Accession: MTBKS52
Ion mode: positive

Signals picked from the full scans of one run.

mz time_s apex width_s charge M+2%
141.964 35 1.2e2 10 - -
223.995 42 6.6e2 4 - -
182.967 42 6.0e2 4 - -
640.896 42 5.6e2 3 - -
638.896 42 5.3e2 3 - -
639.898 42 4.8e2 3 - -
111.012 42 3.9e2 5 - -
112.009 42 3.8e2 4 - -
382.936 42 3.2e2 3 - -
224.999 42 2.3e2 3 - -
184.967 42 2.2e2 3 - -
671.852 42 2.1e2 3 1 -
202.980 42 2.0e2 4 - -
183.971 42 1.9e2 3 - -
410.933 42 1.7e2 2 - -
140.967 42 1.7e2 5 - -
643.885 42 1.6e2 4 - -
526.916 42 1.3e2 3 - -
415.890 42 1.1e2 3 - -
525.909 42 1.1e2 2 - -
414.890 42 1.0e2 4 - -
110.001 43 1.1e3 3 - -
200.979 43 4.6e2 5 - -
641.893 43 4.4e2 3 - -
642.892 43 3.1e2 4 - -
384.935 43 2.3e2 3 - -
268.954 43 2.2e2 3 - -
114.991 43 2.0e2 4 - -
213.926 43 1.8e2 3 - -
269.959 43 1.1e2 3 - -
128.023 43 2.0e2 4 - -
524.908 43 1.2e2 4 - -
254.950 44 1.6e2 4 - -
472.830 45 1.2e2 3 - -
510.791 46 1.9e2 3 - -
862.631 46 1.7e2 2 - -
426.833 46 1.4e2 2 - -
846.655 46 1.3e2 2 - -
594.760 46 1.3e2 3 - -
274.881 47 6.3e2 3 - -
442.804 47 5.4e2 3 - -
528.769 47 3.6e2 2 - -
358.844 47 2.1e2 3 - -
778.664 47 2.0e2 3 - -
930.611 47 1.1e2 3 - -
290.851 47 4.0e3 3 - -
206.886 47 2.3e3 2 - -
122.925 47 1.4e3 3 - -
292.853 47 1.4e3 3 - -
458.777 47 1.0e3 3 - -
544.739 47 6.8e2 2 - -
124.928 47 2.8e2 3 - -
294.854 47 1.8e2 3 - -
712.673 47 1.3e2 2 - -
185.039 49 1.1e3 2 - -
105.114 49 1.9e2 2 - -
133.064 49 1.6e2 2 - -
147.080 50 1.2e3 3 - -
130.049 50 7.4e2 3 - -
310.832 50 2.1e2 4 - -
148.063 51 7.3e2 3 1 -
104.071 51 2.2e2 2 - -
102.057 51 1.6e2 4 - -
455.123 53 1.0e3 3 - -
138.058 54 3.2e2 3 - -
116.072 55 4.5e2 2 - -
490.192 56 2.6e2 4 - -
476.174 56 1.2e2 6 - -
543.140 56 1.2e3 4 - -
325.119 56 9.8e2 2 - -
383.087 56 6.4e2 6 - -
365.111 56 5.9e2 6 - -
335.071 56 4.3e2 3 - -
127.042 56 4.3e2 4 - -
145.054 56 3.0e2 5 - -
685.252 56 2.2e2 2 - -
361.145 56 1.8e2 2 - -
545.146 56 1.5e2 3 - -
527.163 56 1.4e2 3 - -
348.075 57 1.0e3 3 - -
325.115 57 8.8e2 4 - -
276.125 57 2.4e2 4 - -
163.065 57 1.4e2 4 - -
123.058 57 1.3e2 2 - -
279.053 57 1.2e2 3 - -
382.090 57 8.1e2 6 - -
1065.345 57 1.7e2 3 1 -
723.211 58 3.8e2 4 - -
541.141 58 1.1e2 3 - -
460.212 60 1.1e2 3 - -
118.090 60 1.3e2 4 - -
118.088 77 1.3e2 3 - -
348.077 79 8.6e2 4 - -
185.014 81 1.7e2 7 - -
185.012 81 1.8e2 6 - -
150.062 85 1.4e2 3 - -
169.020 89 2.1e2 4 - -
242.998 89 1.3e2 5 - -
337.096 89 5.2e2 3 - -
169.017 89 1.9e2 6 - -
393.990 90 3.7e2 4 - -
129.022 90 3.1e2 4 - -
139.007 90 2.5e2 4 - -
438.991 90 2.4e2 3 - -
111.010 90 1.0e2 4 - -
322.092 102 1.1e2 5 - -
322.094 109 2.1e2 4 - -
136.081 112 1.7e2 4 - -
182.086 112 5.6e2 3 - -
165.059 112 4.1e2 3 - -
307.087 113 4.1e2 3 2 -
613.170 113 3.3e2 2 - -
101.025 113 1.7e2 3 - -
408.009 113 1.1e2 3 - -
308.093 113 1.0e2 5 - -
132.104 117 3.2e2 3 - -
136.066 118 2.6e2 3 - -
132.104 123 4.0e2 4 - -
160.082 135 1.3e2 2 - -
166.088 153 6.2e2 3 1 -
120.081 153 5.5e2 3 - -
220.124 162 2.8e2 3 - -
474.182 175 3.3e2 2 - -
319.146 176 1.1e2 3 - -
235.146 185 1.5e2 4 - -
448.200 188 4.4e2 3 1 -
188.076 191 4.0e2 2 - -
561.248 195 1.7e2 4 - -
581.154 216 3.5e3 3 1 8
436.183 216 1.4e2 9 - -
582.161 227 3.0e3 4 1 6
1215.233 227 1.2e2 3 - -
580.149 228 2.5e2 4 - -
613.150 228 2.2e2 3 1 -
603.139 228 1.4e2 3 - -
1162.325 228 1.4e2 2 - -
1161.300 228 1.3e2 4 - -
581.156 232 3.8e3 4 - -
565.158 233 3.6e3 3 1 8
611.169 235 1.7e3 3 1 -
727.220 238 1.3e2 4 - -
587.152 243 1.8e2 4 1 -
1182.227 243 1.4e2 2 - -
566.164 244 3.8e3 3 1 5
547.152 244 4.5e2 4 - -
1129.329 244 2.1e2 2 - -
618.077 244 1.1e2 3 - -
449.114 247 8.8e2 3 - -
773.208 249 8.1e2 3 1 -
565.156 250 4.8e3 4 1 -
547.152 250 1.9e2 6 - -
587.145 250 1.2e2 4 - -
595.174 253 9.7e2 3 1 -
158.969 253 1.0e2 10 - -
236.189 254 3.5e2 4 - -
595.172 257 2.2e3 3 1 8
480.230 260 4.9e2 4 1 -
757.213 263 9.5e2 3 1 12
482.246 264 4.3e2 4 - -
787.223 265 2.9e3 3 1 13
625.183 265 2.8e3 3 1 8
535.153 266 7.1e2 3 - -
480.230 266 5.1e2 3 - -
481.224 267 1.2e2 4 - -
579.187 269 1.3e2 5 - -
611.171 269 1.0e2 4 - -
683.161 271 5.3e2 2 1 -
757.212 274 1.1e3 3 1 -
787.226 275 7.3e2 3 1 18
158.966 275 1.1e2 17 - -
347.171 277 1.6e2 4 - -
669.177 279 1.6e2 2 - -
503.199 279 4.2e2 3 - -
538.235 279 1.5e2 3 - -
147.048 281 1.8e2 3 - -
463.131 282 1.8e2 3 - -
449.116 284 5.9e2 4 - -
321.068 286 1.1e2 3 - -
801.242 291 6.0e3 3 1 11
741.216 291 8.7e2 4 1 -
493.141 292 2.1e2 3 - -
771.231 292 5.1e3 4 1 11
793.208 293 1.1e2 3 - -
639.206 302 5.1e2 4 1 -
577.168 305 3.9e2 3 - -
625.188 306 2.8e2 5 - -
741.224 307 1.2e2 3 - -
158.964 308 1.3e2 5 - -
771.229 309 1.4e2 4 - -
353.095 314 1.4e2 6 - -
859.208 316 2.9e2 3 - -
985.283 317 5.5e2 3 1 -
493.131 318 4.2e3 5 - -
494.141 318 1.3e3 5 1 -
214.187 318 2.2e2 4 - -
463.130 319 5.4e2 4 1 -
158.967 329 1.3e2 16 - -
831.251 330 2.5e2 4 1 -
493.146 330 1.9e2 5 - -
689.223 332 5.6e2 3 - -
